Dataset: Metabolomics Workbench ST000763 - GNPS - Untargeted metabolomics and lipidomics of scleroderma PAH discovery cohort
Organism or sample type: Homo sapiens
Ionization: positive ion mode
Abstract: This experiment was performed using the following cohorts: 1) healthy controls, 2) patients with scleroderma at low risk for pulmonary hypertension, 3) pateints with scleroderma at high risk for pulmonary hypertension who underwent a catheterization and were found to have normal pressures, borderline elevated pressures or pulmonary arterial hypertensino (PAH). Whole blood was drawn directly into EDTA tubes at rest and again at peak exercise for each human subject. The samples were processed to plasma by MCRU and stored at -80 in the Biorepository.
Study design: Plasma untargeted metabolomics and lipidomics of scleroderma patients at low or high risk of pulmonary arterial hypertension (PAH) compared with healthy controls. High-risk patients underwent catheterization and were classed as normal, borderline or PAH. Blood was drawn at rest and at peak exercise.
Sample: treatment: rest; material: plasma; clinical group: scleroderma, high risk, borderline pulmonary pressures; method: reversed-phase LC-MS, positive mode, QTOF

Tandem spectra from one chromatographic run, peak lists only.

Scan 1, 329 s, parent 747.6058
(184.0728 45), (689.5580 100), (747.5999 77)

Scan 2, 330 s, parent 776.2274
(149.0460 2), (184.0748 7), (207.0334 2),
(223.0629 3), (266.9955 3), (281.0529 13),
(297.0790 4), (341.0199 10), (355.0695 32),
(371.1017 31), (389.1093 3), (415.0423 3),
(429.0881 16), (445.1205 18), (489.2285 2),
(503.1075 11), (519.1323 2), (571.4715 5),
(593.4525 52), (616.1887 3), (617.1734 18),
(716.2904 3), (717.4471 53), (730.5540 2),
(741.1937 12), (749.5412 3), (754.5223 2),
(776.2267 100)

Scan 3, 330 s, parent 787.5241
(162.9418 2), (184.0720 10), (185.0748 3),
(444.2173 5), (503.2888 4), (601.5248 1),
(638.4420 1), (646.4948 4), (668.4379 3),
(728.5518 3), (729.4949 1), (729.5762 7),
(730.5349 1), (749.5654 1), (770.5632 1),
(776.5181 2), (777.5430 1), (787.5253 100)

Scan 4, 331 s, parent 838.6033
(184.0737 11), (753.5267 5), (780.5515 100),
(838.6028 27)

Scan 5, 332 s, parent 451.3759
(57.0711 3), (85.1031 3), (151.0747 9),
(163.0769 4), (165.0910 17), (177.0908 9),
(179.1067 7), (191.1054 5), (195.0989 3),
(201.1269 3), (205.1221 4), (219.1352 3),
(233.1552 3), (247.1663 3), (251.1610 5),
(265.1765 7), (275.2048 3), (279.1999 10),
(293.2070 8), (303.2336 3), (307.2252 7),
(321.2496 4), (335.2586 11), (352.3577 24),
(373.3053 4), (391.3191 18), (409.3328 32),
(451.3758 100)

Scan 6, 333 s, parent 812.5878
(184.0727 15), (752.5138 2), (754.5355 100),
(812.5771 53)

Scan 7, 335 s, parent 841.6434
(184.0730 11), (754.5311 100), (783.5648 2),
(841.6317 7)

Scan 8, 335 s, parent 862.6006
(184.0731 15), (219.1761 4), (220.1735 2),
(520.5011 7), (538.5232 7), (585.5159 4),
(585.5455 2), (718.4641 2), (730.5393 7),
(731.5391 18), (752.5013 2), (777.5267 5),
(802.5472 2), (804.4902 2), (804.5482 100),
(804.6396 2), (845.5188 3), (845.5415 2),
(845.5611 5), (862.5941 39)

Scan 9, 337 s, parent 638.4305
(88.1141 8), (223.0518 4), (271.2054 3),
(279.1164 4), (335.1762 4), (453.1204 6),
(509.1837 18), (565.2404 16), (621.3080 100),
(638.4257 50)

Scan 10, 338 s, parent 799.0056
(184.0725 100), (613.5197 32), (737.5468 56),
(781.5355 58)

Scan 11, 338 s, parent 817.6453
(184.0723 14), (217.1584 2), (219.1741 5),
(576.2725 3), (632.3396 2), (688.3938 2),
(730.5363 100), (744.4622 2), (759.5677 7)

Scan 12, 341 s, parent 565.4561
(59.0626 20), (177.0866 2), (429.3682 17),
(489.3923 56), (505.4327 2), (509.1722 3),
(548.3246 7), (548.4020 5), (550.4229 1),
(565.4564 100)

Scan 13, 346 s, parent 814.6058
(184.0724 13), (755.4623 2), (756.5511 100),
(814.5979 20)

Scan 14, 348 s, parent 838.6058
(184.0728 11), (780.5505 100), (838.6036 20)

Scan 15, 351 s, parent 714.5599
(184.0730 42), (520.5095 2), (542.4910 20),
(573.4866 68), (666.4792 35), (703.5742 100),
(704.5728 5)

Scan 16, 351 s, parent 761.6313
(184.0733 28), (703.5745 100)

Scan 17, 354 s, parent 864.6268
(184.0732 11), (604.5383 5), (804.5242 2),
(806.5662 100), (864.6183 30)

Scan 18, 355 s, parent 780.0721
(184.0733 100), (596.4697 9), (720.4647 12),
(721.4714 4)

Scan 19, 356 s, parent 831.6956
(184.0729 73), (185.0762 7), (627.5319 3),
(647.4816 2), (648.4949 5), (744.5496 45),
(763.4539 2), (772.4790 6), (831.6871 100)

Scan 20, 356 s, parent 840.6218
(184.0728 13), (782.5664 100), (840.6111 25)

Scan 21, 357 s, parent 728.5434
(146.9817 17), (184.0720 6), (523.4698 29),
(545.4518 66), (669.4437 100)

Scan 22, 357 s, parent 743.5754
(184.0743 37), (185.0773 10), (450.3015 6),
(464.3134 8), (502.3479 11), (502.5055 6),
(520.5248 7), (528.5137 23), (546.5175 19),
(547.5366 5), (552.5234 22), (561.4928 9),
(562.4877 6), (568.5055 13), (600.5132 7),
(602.5154 27), (628.5314 4), (676.5084 9),
(676.5247 20), (683.4921 4), (684.4562 14),
(692.4957 36), (708.4625 5), (708.5038 5),
(714.0019 12), (734.6151 4), (735.6021 100),
(741.1846 7)

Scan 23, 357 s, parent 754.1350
(146.9814 9), (184.0732 45), (478.3317 9),
(500.3186 9), (502.3380 12), (520.5200 8),
(549.4933 12), (568.5025 8), (569.4925 21),
(570.5076 62), (571.4695 35), (571.5087 11),
(595.4844 7), (599.4874 11), (599.5100 7),
(623.4974 8), (624.5035 9), (692.4997 12),
(693.4968 11), (694.4989 76), (695.4708 100),
(703.5745 16), (725.5635 20), (728.5186 12),
(729.5855 26), (751.5797 50), (752.5574 21),
(752.5789 14)

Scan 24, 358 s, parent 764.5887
(184.0727 26), (337.2723 9), (579.5330 6),
(623.5007 100), (706.5370 38)

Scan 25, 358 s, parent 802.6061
(184.0723 21), (219.1731 32), (220.1772 14),
(603.5273 2), (619.4647 29), (743.4559 36),
(744.5480 100), (785.5289 5)

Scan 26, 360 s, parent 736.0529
(86.0936 1), (124.9969 1), (184.0719 29),
(185.0756 10), (186.0766 8), (187.0845 4),
(475.8056 1), (502.4937 4), (520.5133 3),
(522.5184 8), (528.5215 9), (529.5135 3),
(546.5192 2), (547.5145 3), (552.5343 13),
(676.5256 20), (705.5851 3), (706.0276 2),
(706.5084 8), (706.5508 2), (708.4724 3),
(717.5727 2), (732.5208 2), (732.5560 8),
(732.5839 5), (733.5723 2), (733.6946 3),
(736.0560 100)

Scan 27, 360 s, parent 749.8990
(184.0705 72), (262.2559 15), (450.3036 60),
(472.2527 27), (475.8010 14), (476.3061 100),
(528.5128 36), (529.5207 58), (546.5341 7),
(548.5173 30), (549.4839 11), (549.5061 15),
(621.9240 39), (640.2598 8), (693.5090 17),
(696.4503 25), (708.4494 25), (720.5334 13),
(732.5430 77), (732.5807 17), (749.8895 9)

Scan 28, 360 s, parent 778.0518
(146.9811 4), (184.0731 44), (568.5118 14),
(595.4586 3), (595.4717 4), (621.4911 2),
(645.4684 2), (668.4991 7), (669.4539 9),
(692.4971 19), (719.4599 4), (727.5706 10),
(727.5963 2), (732.5528 100), (733.5497 7),
(745.4739 13), (751.5695 57), (752.5625 9),
(754.5462 8), (756.5476 8), (756.5830 3),
(778.0568 64)

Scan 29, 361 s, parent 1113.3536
(184.0698 5), (705.5870 10), (706.5734 30),
(727.5772 41), (729.5811 51), (732.5635 31),
(739.5460 10), (739.5684 100), (740.5538 31),
(740.5903 21), (751.5407 31), (751.5678 31),
(754.5159 10), (754.5361 85), (754.5734 10),
(755.5526 21), (806.5610 11), (806.5779 32),
(828.5209 22), (828.5534 44)

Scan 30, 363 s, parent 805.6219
(184.0732 28), (622.4884 1), (732.5518 1),
(746.4836 2), (782.5632 2), (787.6040 1),
(805.6178 100)

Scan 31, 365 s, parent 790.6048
(184.0731 27), (605.5392 2), (649.5234 4),
(732.5509 100)

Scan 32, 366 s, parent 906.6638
(184.0733 4), (629.5485 100), (806.5681 14),
(807.5695 39), (889.5761 13)

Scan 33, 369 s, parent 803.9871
(146.9827 3), (184.0730 66), (185.0764 5),
(599.5009 5), (621.4846 43), (717.5901 2),
(745.4763 46), (758.5731 19), (782.5674 100),
(783.5685 83), (784.5724 37)

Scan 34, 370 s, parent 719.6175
(124.9995 2), (184.0735 100), (185.0764 33),
(186.0778 13), (701.5845 5)

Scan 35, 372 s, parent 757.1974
(184.0744 100), (185.0739 20), (496.3462 26)

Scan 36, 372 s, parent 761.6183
(125.0000 3), (184.0733 100), (185.0763 50),
(186.0777 39), (187.0812 5), (759.1445 5)

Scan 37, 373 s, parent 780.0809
(146.9817 3), (184.0733 47), (185.0762 6),
(575.5053 6), (597.4811 22), (721.4759 31),
(758.5684 58), (759.5701 100), (760.5765 45)

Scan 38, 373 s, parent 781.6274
(146.9817 11), (184.0728 89), (575.4991 5),
(576.5051 19), (597.4872 16), (598.4867 78),
(721.4755 13), (722.4775 100), (745.4741 5),
(758.5667 34)

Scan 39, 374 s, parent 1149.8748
(184.0726 11), (722.4819 3), (758.5647 100),
(759.5693 64), (760.5756 10), (780.5493 20),
(781.5520 27), (782.5609 58), (783.5694 24)

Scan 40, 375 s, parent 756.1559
(125.0012 5), (184.0732 100), (185.0700 3),
(185.0800 4)

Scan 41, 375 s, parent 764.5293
(579.5334 100), (623.5018 41), (764.5348 62)

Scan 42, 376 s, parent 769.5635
(184.0730 15), (579.5327 12), (580.5364 100),
(597.4838 6), (721.4763 7), (752.5495 8),
(758.5665 52), (759.5707 4)

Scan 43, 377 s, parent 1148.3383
(184.0731 6), (597.4796 3), (721.4689 8),
(746.5652 2), (758.5676 65), (759.5636 6),
(780.5483 100), (781.5337 4), (781.5671 2),
(1020.2119 3), (1148.3292 40)

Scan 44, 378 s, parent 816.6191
(184.0729 17), (758.5664 100)

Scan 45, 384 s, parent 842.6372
(184.0732 11), (784.5844 100), (842.6348 21)

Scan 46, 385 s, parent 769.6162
(184.0722 100), (185.0754 10), (186.0776 6),
(341.2997 3), (579.5342 5), (580.5371 71),
(586.4988 3), (626.5226 14), (627.5226 13),
(628.5286 54), (695.5192 3), (710.4717 4),
(731.6025 8), (732.6125 8), (752.5417 7),
(753.5800 11), (754.5938 11)

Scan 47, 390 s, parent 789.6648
(146.9810 3), (184.0726 37), (185.0743 3),
(186.0768 4), (606.4909 18), (729.4789 6),
(730.4825 90), (731.6015 100), (772.5852 7),
(784.5757 8)

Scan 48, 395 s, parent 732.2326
(124.9996 3), (184.0736 100), (185.0764 10),
(714.5953 2)

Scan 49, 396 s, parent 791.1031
(86.0963 3), (184.0731 43), (185.0728 4),
(478.3053 3), (478.3370 6), (504.3345 4),
(585.4940 3), (585.5214 10), (605.5494 34),
(606.5577 30), (607.5020 30), (608.5132 4),
(650.5030 7), (731.4978 100), (732.5012 59),
(732.5911 3), (760.5690 4), (760.5979 3),
(761.5919 4), (768.5626 6), (768.5937 17),
(772.5591 2), (772.5790 2), (772.6434 4),
(773.5814 3), (782.5669 11), (783.5747 8),
(789.0314 4)

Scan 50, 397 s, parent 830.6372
(124.9994 2), (184.0722 36), (185.0767 3),
(647.4899 11), (743.5765 15), (747.5808 4),
(771.4741 5), (771.5013 13), (772.5837 100)

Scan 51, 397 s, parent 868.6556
(184.0724 10), (769.5890 5), (785.5751 4),
(810.5955 100), (868.6475 21)
